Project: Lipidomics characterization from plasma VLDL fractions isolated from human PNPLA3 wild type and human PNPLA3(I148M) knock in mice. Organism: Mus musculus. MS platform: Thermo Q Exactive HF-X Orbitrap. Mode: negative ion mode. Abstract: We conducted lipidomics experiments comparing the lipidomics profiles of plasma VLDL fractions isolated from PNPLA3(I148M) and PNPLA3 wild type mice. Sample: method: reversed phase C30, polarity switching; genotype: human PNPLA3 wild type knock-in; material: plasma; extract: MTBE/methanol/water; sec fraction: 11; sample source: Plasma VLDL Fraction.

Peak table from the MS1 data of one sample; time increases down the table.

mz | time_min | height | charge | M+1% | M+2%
582.9091 | 3.78 | 8.7e4 | - | - | -
634.8809 | 3.78 | 6.8e4 | - | - | -
616.8704 | 3.78 | 6.5e4 | - | - | -
227.0281 | 3.78 | 6.3e4 | - | - | -
249.2139 | 3.78 | 5.9e4 | - | - | -
249.0019 | 3.79 | 2.0e5 | - | - | -
248.7303 | 3.79 | 7.9e4 | - | - | -
508.8933 | 3.79 | 5.2e4 | - | - | -
470.9136 | 3.79 | 5.0e4 | - | - | -
680.4157 | 3.82 | 1.2e5 | 1 | 50 | -
349.8735 | 3.82 | 1.2e5 | - | - | -
249.1190 | 3.84 | 6.8e4 | - | - | -
371.8764 | 3.85 | 1.1e5 | - | - | -
556.8713 | 3.85 | 7.2e4 | - | - | -
239.0672 | 3.85 | 5.2e4 | - | - | -
248.8283 | 3.87 | 6.7e4 | - | - | -
471.9430 | 3.87 | 6.0e4 | - | - | -
247.1055 | 3.87 | 5.5e4 | - | - | -
226.9656 | 3.87 | 5.4e4 | - | - | -
249.0068 | 3.91 | 2.2e5 | - | - | -
248.9447 | 3.91 | 1.9e5 | - | - | -
248.9368 | 3.91 | 7.4e4 | - | - | -
616.8706 | 3.91 | 6.7e4 | - | - | -
542.8535 | 3.93 | 5.3e4 | - | - | -
249.0016 | 3.97 | 1.8e5 | - | - | -
304.9145 | 3.97 | 6.1e4 | - | - | -
602.8536 | 3.97 | 5.7e4 | - | - | -
474.9078 | 3.97 | 5.4e4 | - | - | -
494.8527 | 3.99 | 6.4e4 | - | - | -
642.8076 | 3.99 | 5.2e4 | - | - | -
588.8357 | 4.00 | 5.3e4 | - | - | -
225.0108 | 4.02 | 1.1e5 | - | - | -
584.8411 | 4.02 | 6.1e4 | - | - | -
235.9192 | 4.02 | 5.6e4 | - | - | -
362.8761 | 4.03 | 5.3e4 | - | - | -
460.8920 | 4.05 | 6.1e4 | - | - | -
226.8007 | 4.05 | 5.6e4 | - | - | -
446.9063 | 4.08 | 8.3e4 | - | - | -
438.8083 | 4.08 | 5.3e4 | - | - | -
242.1765 | 4.08 | 5.2e4 | - | - | -
253.1449 | 4.08 | 5.2e4 | - | - | -
249.9638 | 4.09 | 6.9e4 | - | - | -
522.9101 | 4.12 | 6.4e4 | - | - | -
514.9216 | 4.14 | 7.7e4 | - | - | -
480.9613 | 4.14 | 5.4e4 | - | - | -
225.8971 | 4.15 | 7.2e4 | - | - | -
249.1164 | 4.15 | 6.5e4 | - | - | -
359.9027 | 4.15 | 5.1e4 | - | - | -
638.8128 | 4.16 | 6.7e4 | - | - | -
610.8426 | 4.16 | 6.0e4 | - | - | -
235.9192 | 4.16 | 5.9e4 | - | - | -
262.9896 | 4.18 | 5.8e4 | - | - | -
356.8882 | 4.19 | 5.6e4 | - | - | -
424.8886 | 4.21 | 1.9e5 | - | - | -
284.9429 | 4.21 | 5.3e4 | - | - | -
472.9111 | 4.22 | 5.7e4 | - | - | -
225.0126 | 4.24 | 1.1e5 | - | - | -
346.9970 | 4.24 | 5.5e4 | - | - | -
239.9029 | 4.25 | 5.2e4 | - | - | -
248.8282 | 4.27 | 6.4e4 | - | - | -
229.0081 | 4.27 | 5.7e4 | - | - | -
247.7946 | 4.27 | 5.6e4 | - | - | -
338.2708 | 4.28 | 2.2e5 | - | - | -
248.9419 | 4.28 | 2.1e5 | - | - | -
249.0016 | 4.28 | 1.7e5 | - | - | -
250.1605 | 4.28 | 7.3e4 | - | - | -
227.0281 | 4.28 | 6.6e4 | - | - | -
226.8007 | 4.28 | 5.6e4 | - | - | -
272.0508 | 4.28 | 5.4e4 | - | - | -
561.8783 | 4.28 | 5.3e4 | - | - | -
480.9607 | 4.30 | 6.6e4 | - | - | -
356.9142 | 4.33 | 6.8e4 | - | - | -
471.9429 | 4.33 | 5.0e4 | - | - | -
226.9656 | 4.34 | 8.9e4 | - | - | -
470.9131 | 4.34 | 6.1e4 | - | - | -
376.0679 | 4.34 | 5.1e4 | - | - | -
438.8081 | 4.36 | 6.1e4 | - | - | -
248.7304 | 4.37 | 1.1e5 | - | - | -
249.2145 | 4.37 | 6.6e4 | - | - | -
356.8880 | 4.37 | 6.2e4 | - | - | -
249.1202 | 4.37 | 5.3e4 | - | - | -
248.9494 | 4.39 | 1.5e5 | - | - | -
486.9524 | 4.39 | 7.8e4 | - | - | -
304.9144 | 4.39 | 5.6e4 | - | - | -
494.8529 | 4.39 | 5.1e4 | - | - | -
249.0064 | 4.40 | 2.1e5 | - | - | -
248.9445 | 4.42 | 2.0e5 | - | - | -
212.9790 | 4.42 | 6.8e4 | - | - | -
616.8695 | 4.42 | 5.4e4 | - | - | -
590.8980 | 4.43 | 7.0e4 | - | - | -
262.9895 | 4.43 | 6.2e4 | - | - | -
393.9434 | 4.45 | 5.1e4 | - | - | -
248.8308 | 4.49 | 6.8e4 | - | - | -
556.8710 | 4.51 | 6.4e4 | - | - | -
312.9212 | 4.51 | 5.5e4 | - | - | -
272.0508 | 4.52 | 7.4e4 | - | - | -
356.9141 | 4.52 | 6.6e4 | - | - | -
576.8827 | 4.52 | 6.0e4 | - | - | -
316.9613 | 4.52 | 5.1e4 | - | - | -
222.8976 | 4.54 | 7.8e4 | - | - | -
225.0129 | 4.55 | 8.8e4 | - | - | -
369.8785 | 4.57 | 2.1e5 | - | - | -
326.2705 | 4.57 | 1.3e5 | - | - | -
588.8353 | 4.57 | 8.5e4 | - | - | -
249.1182 | 4.57 | 6.5e4 | - | - | -
248.9374 | 4.58 | 1.0e5 | - | - | -
390.8219 | 4.58 | 8.9e4 | - | - | -
356.8882 | 4.58 | 6.1e4 | - | - | -
249.0517 | 4.60 | 1.3e5 | - | - | -
634.8812 | 4.60 | 6.8e4 | - | - | -
357.9047 | 4.61 | 1.3e5 | - | - | -
331.9732 | 4.63 | 6.8e4 | - | - | -
249.2184 | 4.63 | 5.7e4 | - | - | -
393.9428 | 4.63 | 5.4e4 | - | - | -
616.8699 | 4.64 | 5.7e4 | - | - | -
494.8527 | 4.64 | 5.4e4 | - | - | -
249.0014 | 4.67 | 1.7e5 | - | - | -
490.8587 | 4.70 | 6.6e4 | - | - | -
250.9806 | 4.71 | 1.2e5 | - | - | -
285.9091 | 4.71 | 8.1e4 | - | - | -
262.9898 | 4.71 | 6.0e4 | - | - | -
284.9430 | 4.71 | 5.5e4 | - | - | -
359.9031 | 4.73 | 6.0e4 | - | - | -
245.9890 | 4.73 | 5.7e4 | - | - | -
486.9521 | 4.74 | 8.8e4 | - | - | -
239.9030 | 4.74 | 5.8e4 | - | - | -
230.9560 | 4.76 | 7.4e4 | - | - | -
584.8417 | 4.76 | 5.2e4 | - | - | -
242.1765 | 4.77 | 6.2e4 | - | - | -
540.9239 | 4.79 | 6.7e4 | - | - | -
504.8763 | 4.79 | 6.1e4 | - | - | -
272.8989 | 4.79 | 6.0e4 | - | - | -
325.1845 | 4.82 | 7.5e4 | - | - | -
534.8666 | 4.82 | 6.7e4 | - | - | -
356.8881 | 4.82 | 5.5e4 | - | - | -
634.8806 | 4.82 | 5.0e4 | - | - | -
658.8202 | 4.85 | 6.2e4 | - | - | -
638.8126 | 4.85 | 5.0e4 | - | - | -
229.0080 | 4.86 | 5.8e4 | - | - | -
262.9894 | 4.86 | 5.1e4 | - | - | -
371.1190 | 4.88 | 7.4e4 | - | - | -
508.8932 | 4.88 | 7.2e4 | - | - | -
522.9100 | 4.88 | 7.2e4 | - | - | -
235.9192 | 4.88 | 7.0e4 | - | - | -
621.8671 | 4.88 | 5.6e4 | - | - | -
272.0510 | 4.88 | 5.2e4 | - | - | -
568.3623 | 4.89 | 6.2e4 | - | - | -
285.9093 | 4.89 | 5.6e4 | - | - | -
598.9212 | 4.89 | 5.5e4 | - | - | -
573.8914 | 4.89 | 5.3e4 | - | - | -
514.9215 | 4.91 | 1.0e5 | - | - | -
212.9790 | 4.91 | 7.4e4 | - | - | -
632.8832 | 4.91 | 6.3e4 | - | - | -
248.9495 | 4.92 | 1.9e5 | - | - | -
225.8971 | 4.92 | 9.6e4 | - | - | -
249.2141 | 4.92 | 7.6e4 | - | - | -
249.1179 | 4.92 | 6.8e4 | - | - | -
249.9635 | 4.94 | 6.7e4 | - | - | -
460.8921 | 4.94 | 6.7e4 | - | - | -
248.8303 | 4.97 | 7.8e4 | - | - | -
494.8528 | 4.97 | 5.9e4 | - | - | -
540.9236 | 4.98 | 5.8e4 | - | - | -
590.8976 | 5.00 | 8.0e4 | - | - | -
242.1767 | 5.00 | 7.4e4 | - | - | -
250.1603 | 5.00 | 7.2e4 | - | - | -
244.0553 | 5.00 | 7.2e4 | - | - | -
576.8828 | 5.00 | 6.5e4 | - | - | -
247.7945 | 5.00 | 5.9e4 | - | - | -
262.9895 | 5.04 | 7.0e4 | - | - | -
356.9141 | 5.04 | 6.6e4 | - | - | -
230.0416 | 5.04 | 5.4e4 | - | - | -
508.8690 | 5.04 | 5.2e4 | - | - | -
587.9068 | 5.06 | 5.3e4 | - | - | -
208.0726 | 5.07 | 9.1e4 | - | - | -
248.7302 | 5.07 | 8.4e4 | - | - | -
584.8409 | 5.07 | 5.7e4 | - | - | -
514.8937 | 5.07 | 5.4e4 | - | - | -
249.0066 | 5.08 | 2.0e5 | - | - | -
616.8700 | 5.08 | 7.8e4 | - | - | -
346.9976 | 5.10 | 5.4e4 | - | - | -
506.8723 | 5.12 | 8.6e4 | - | - | -
548.8828 | 5.12 | 5.2e4 | - | - | -
371.1190 | 5.13 | 5.7e4 | - | - | -
556.8706 | 5.14 | 9.7e4 | - | - | -
251.0918 | 5.14 | 7.1e4 | - | - | -
573.8909 | 5.14 | 5.2e4 | - | - | -
225.0094 | 5.16 | 1.2e5 | - | - | -
490.8586 | 5.16 | 6.1e4 | - | - | -
248.8303 | 5.16 | 6.0e4 | - | - | -
204.9564 | 5.17 | 5.6e4 | - | - | -
235.9192 | 5.19 | 5.7e4 | - | - | -
272.0507 | 5.20 | 5.9e4 | - | - | -
250.1605 | 5.22 | 5.9e4 | - | - | -
225.8970 | 5.23 | 2.2e5 | - | - | -
248.9395 | 5.23 | 1.5e5 | - | - | -
303.9139 | 5.23 | 1.3e5 | - | - | -
356.8881 | 5.23 | 6.6e4 | - | - | -
224.8950 | 5.23 | 6.2e4 | - | - | -
304.9145 | 5.23 | 6.1e4 | - | - | -
587.9068 | 5.25 | 6.6e4 | - | - | -
472.9108 | 5.25 | 5.8e4 | - | - | -
212.9790 | 5.26 | 7.6e4 | - | - | -
794.9528 | 5.26 | 5.5e4 | - | - | -
346.9971 | 5.28 | 6.2e4 | - | - | -
249.0020 | 5.31 | 2.0e5 | - | - | -
554.9392 | 5.31 | 5.9e4 | - | - | -
470.9128 | 5.32 | 6.2e4 | - | - | -
304.9144 | 5.34 | 5.8e4 | - | - | -
514.8941 | 5.35 | 6.7e4 | - | - | -
244.0553 | 5.37 | 6.7e4 | - | - | -
248.9447 | 5.38 | 1.8e5 | - | - | -
561.8786 | 5.38 | 5.4e4 | - | - | -
638.8131 | 5.40 | 7.0e4 | - | - | -
248.8282 | 5.41 | 8.2e4 | - | - | -
574.8178 | 5.43 | 5.9e4 | - | - | -
250.1606 | 5.44 | 6.3e4 | - | - | -
508.8930 | 5.47 | 7.7e4 | - | - | -
494.8529 | 5.47 | 5.9e4 | - | - | -
634.8805 | 5.49 | 6.5e4 | - | - | -
242.1766 | 5.49 | 6.4e4 | - | - | -
376.0680 | 5.49 | 6.1e4 | - | - | -
250.9808 | 5.52 | 1.9e5 | - | - | -
248.7302 | 5.52 | 1.1e5 | - | - | -
239.9029 | 5.52 | 6.2e4 | - | - | -
247.7945 | 5.52 | 6.0e4 | - | - | -
200.9191 | 5.52 | 5.9e4 | - | - | -
573.8915 | 5.53 | 5.2e4 | - | - | -
249.1184 | 5.55 | 7.5e4 | - | - | -
243.0605 | 5.55 | 5.6e4 | - | - | -
212.9649 | 5.56 | 8.0e4 | - | - | -
230.9561 | 5.58 | 6.9e4 | - | - | -
548.8828 | 5.58 | 6.8e4 | - | - | -
272.0509 | 5.59 | 5.7e4 | - | - | -
472.9109 | 5.61 | 5.7e4 | - | - | -
225.0115 | 5.64 | 1.1e5 | - | - | -
371.1189 | 5.64 | 9.5e4 | - | - | -
212.9790 | 5.67 | 7.7e4 | - | - | -
304.9145 | 5.67 | 5.7e4 | - | - | -
508.8689 | 5.67 | 5.0e4 | - | - | -
248.9450 | 5.68 | 2.0e5 | - | - | -
522.9099 | 5.68 | 6.3e4 | - | - | -
359.9029 | 5.68 | 5.2e4 | - | - | -
249.0061 | 5.70 | 2.2e5 | - | - | -
632.8825 | 5.73 | 7.1e4 | - | - | -
362.8760 | 5.73 | 5.9e4 | - | - | -
248.9399 | 5.74 | 2.1e5 | - | - | -
247.7945 | 5.74 | 8.1e4 | - | - | -
225.7955 | 5.74 | 6.2e4 | - | - | -
638.8129 | 5.76 | 7.4e4 | - | - | -
490.8588 | 5.76 | 6.1e4 | - | - | -
316.0963 | 5.79 | 7.1e4 | - | - | -
572.8221 | 5.79 | 6.3e4 | - | - | -
262.9896 | 5.79 | 5.7e4 | - | - | -
438.8082 | 5.79 | 5.4e4 | - | - | -
248.8287 | 5.81 | 9.8e4 | - | - | -
346.9969 | 5.82 | 6.6e4 | - | - | -
636.8784 | 5.84 | 5.7e4 | - | - | -
225.0096 | 5.85 | 1.2e5 | - | - | -
249.0067 | 5.86 | 2.1e5 | - | - | -
229.0081 | 5.86 | 5.5e4 | - | - | -
548.8832 | 5.88 | 5.5e4 | - | - | -
249.2142 | 5.89 | 7.4e4 | - | - | -
219.0985 | 5.91 | 5.3e4 | - | - | -
572.8214 | 5.91 | 5.3e4 | - | - | -
247.1054 | 5.92 | 8.6e4 | - | - | -
346.9974 | 5.95 | 7.1e4 | - | - | -
250.1606 | 5.98 | 7.3e4 | - | - | -
285.9092 | 6.00 | 5.5e4 | - | - | -
668.8422 | 6.01 | 7.7e4 | - | - | -
514.8941 | 6.01 | 6.2e4 | - | - | -
249.0101 | 6.03 | 9.7e4 | - | - | -
249.1204 | 6.03 | 6.5e4 | - | - | -
248.8267 | 6.04 | 6.4e4 | - | - | -
540.9237 | 6.04 | 5.1e4 | - | - | -
227.0282 | 6.06 | 5.3e4 | - | - | -
225.0086 | 6.09 | 1.1e5 | - | - | -
636.8774 | 6.09 | 7.1e4 | - | - | -
250.9807 | 6.09 | 6.9e4 | - | - | -
356.9141 | 6.09 | 6.9e4 | - | - | -
383.0801 | 6.12 | 5.6e4 | - | - | -
632.8834 | 6.16 | 5.2e4 | - | - | -
522.9103 | 6.19 | 7.6e4 | - | - | -
229.0379 | 6.21 | 7.5e4 | - | - | -
357.0906 | 6.24 | 7.0e4 | - | - | -
494.8529 | 6.24 | 6.4e4 | - | - | -
243.0605 | 6.24 | 6.4e4 | - | - | -
249.2142 | 6.25 | 9.6e4 | - | - | -
227.0283 | 6.27 | 6.8e4 | - | - | -
362.9419 | 6.30 | 5.7e4 | - | - | -
392.8201 | 6.32 | 6.3e4 | - | - | -
248.9445 | 6.34 | 2.0e5 | - | - | -
394.8913 | 6.34 | 7.9e4 | - | - | -
242.1766 | 6.34 | 6.4e4 | - | - | -
621.8677 | 6.34 | 5.8e4 | - | - | -
239.9028 | 6.34 | 5.3e4 | - | - | -
226.9656 | 6.35 | 8.8e4 | - | - | -
380.9311 | 6.35 | 8.4e4 | - | - | -
356.9141 | 6.35 | 6.7e4 | - | - | -
230.9561 | 6.35 | 6.6e4 | - | - | -
561.8788 | 6.35 | 5.5e4 | - | - | -
362.8761 | 6.37 | 6.2e4 | - | - | -
348.8572 | 6.37 | 5.5e4 | - | - | -
225.7953 | 6.37 | 5.2e4 | - | - | -
514.8940 | 6.38 | 6.6e4 | - | - | -
294.9540 | 6.40 | 5.5e4 | - | - | -
505.9034 | 6.41 | 6.1e4 | - | - | -
224.8034 | 6.43 | 5.3e4 | - | - | -
230.0415 | 6.44 | 6.1e4 | - | - | -
325.1846 | 6.47 | 1.0e5 | - | - | -
480.9609 | 6.47 | 8.6e4 | - | - | -
208.0726 | 6.47 | 8.6e4 | - | - | -
346.8846 | 6.47 | 7.8e4 | - | - | -
212.9790 | 6.49 | 8.6e4 | - | - | -
376.0681 | 6.49 | 8.1e4 | - | - | -
225.0106 | 6.50 | 1.3e5 | - | - | -
311.1692 | 6.50 | 1.2e5 | - | - | -
626.8552 | 6.50 | 6.7e4 | - | - | -
384.9487 | 6.50 | 5.9e4 | - | - | -
490.8587 | 6.52 | 1.0e5 | - | - | -
690.7841 | 6.52 | 9.7e4 | - | - | -
573.8916 | 6.52 | 7.3e4 | - | - | -
349.8734 | 6.52 | 5.6e4 | - | - | -
514.9217 | 6.53 | 1.2e5 | - | - | -
248.9370 | 6.55 | 1.5e5 | - | - | -
554.9391 | 6.55 | 8.3e4 | - | - | -
229.0083 | 6.55 | 6.7e4 | - | - | -
392.8198 | 6.55 | 6.5e4 | - | - | -
621.8678 | 6.56 | 1.0e5 | - | - | -
236.9299 | 6.56 | 6.8e4 | - | - | -
548.9485 | 6.56 | 6.4e4 | - | - | -
586.8381 | 6.58 | 1.2e5 | - | - | -
540.8580 | 6.61 | 1.7e5 | - | - | -
354.3020 | 6.62 | 1.3e5 | - | - | -
242.1767 | 6.64 | 7.6e4 | - | - | -
456.8982 | 6.65 | 9.6e4 | - | - | -
494.8530 | 6.65 | 7.8e4 | - | - | -
571.8938 | 6.65 | 7.4e4 | - | - | -
227.0281 | 6.65 | 6.3e4 | - | - | -
316.9614 | 6.65 | 5.5e4 | - | - | -
294.1796 | 6.65 | 5.3e4 | - | - | -
598.9224 | 6.66 | 9.1e4 | - | - | -
514.8941 | 6.66 | 5.9e4 | - | - | -
343.1244 | 6.66 | 5.6e4 | - | - | -
500.9068 | 6.68 | 1.3e5 | - | - | -
532.9314 | 6.68 | 6.7e4 | - | - | -
249.2141 | 6.69 | 8.0e4 | - | - | -
550.8805 | 6.71 | 1.9e5 | - | - | -
640.8104 | 6.71 | 1.6e5 | - | - | -
466.9449 | 6.71 | 1.1e5 | - | - | -
844.9490 | 6.71 | 1.0e5 | - | - | -
212.9649 | 6.71 | 7.4e4 | - | - | -
572.8223 | 6.71 | 7.1e4 | - | - | -
838.9481 | 6.71 | 5.8e4 | - | - | -
536.8645 | 6.72 | 1.7e5 | - | - | -
582.9095 | 6.72 | 1.4e5 | - | - | -
556.8717 | 6.74 | 1.0e5 | - | - | -
632.8830 | 6.74 | 1.0e5 | - | - | -
636.8781 | 6.74 | 9.6e4 | - | - | -
548.8829 | 6.74 | 7.4e4 | - | - | -
505.9039 | 6.74 | 5.2e4 | - | - | -
245.9890 | 6.75 | 8.4e4 | - | - | -
508.8693 | 6.75 | 7.2e4 | - | - | -
666.8447 | 6.75 | 6.7e4 | - | - | -
244.1139 | 6.75 | 6.2e4 | - | - | -
571.8940 | 6.75 | 6.2e4 | - | - | -
330.1121 | 6.75 | 5.6e4 | - | - | -
584.8411 | 6.77 | 8.5e4 | - | - | -
544.8482 | 6.77 | 7.5e4 | - | - | -
540.9240 | 6.78 | 1.0e5 | - | - | -
247.7947 | 6.78 | 8.7e4 | - | - | -
357.1167 | 6.78 | 7.2e4 | - | - | -
503.9070 | 6.78 | 6.7e4 | - | - | -
737.5814 | 6.78 | 6.1e4 | - | - | -
294.9540 | 6.80 | 7.7e4 | - | - | -
650.8327 | 6.80 | 6.0e4 | - | - | -
574.8192 | 6.81 | 6.9e4 | - | - | -
686.7895 | 6.86 | 9.3e4 | - | - | -
262.9897 | 6.86 | 8.8e4 | - | - | -
519.9197 | 6.86 | 6.3e4 | - | - | -
239.0672 | 6.86 | 5.2e4 | - | - | -
248.9328 | 6.87 | 1.1e5 | - | - | -
249.9636 | 6.87 | 8.1e4 | - | - | -
249.1171 | 6.89 | 8.0e4 | - | - | -
346.9972 | 6.90 | 8.1e4 | - | - | -
548.9484 | 6.90 | 7.0e4 | - | - | -
471.9427 | 6.90 | 6.1e4 | - | - | -
692.7811 | 6.91 | 7.1e4 | - | - | -
250.1606 | 6.93 | 9.1e4 | - | - | -
670.8389 | 6.93 | 8.9e4 | - | - | -
376.0682 | 6.93 | 8.5e4 | - | - | -
460.8922 | 6.93 | 8.4e4 | - | - | -
219.0985 | 6.93 | 5.9e4 | - | - | -
468.9422 | 6.94 | 2.2e5 | - | - | -
251.0918 | 6.94 | 1.0e5 | - | - | -
566.8925 | 6.94 | 6.2e4 | - | - | -
372.1141 | 6.96 | 8.9e4 | - | - | -
253.1447 | 6.96 | 7.1e4 | - | - | -
392.8204 | 6.96 | 5.0e4 | - | - | -
384.9488 | 6.97 | 7.0e4 | - | - | -
727.6507 | 6.99 | 6.1e4 | - | - | -
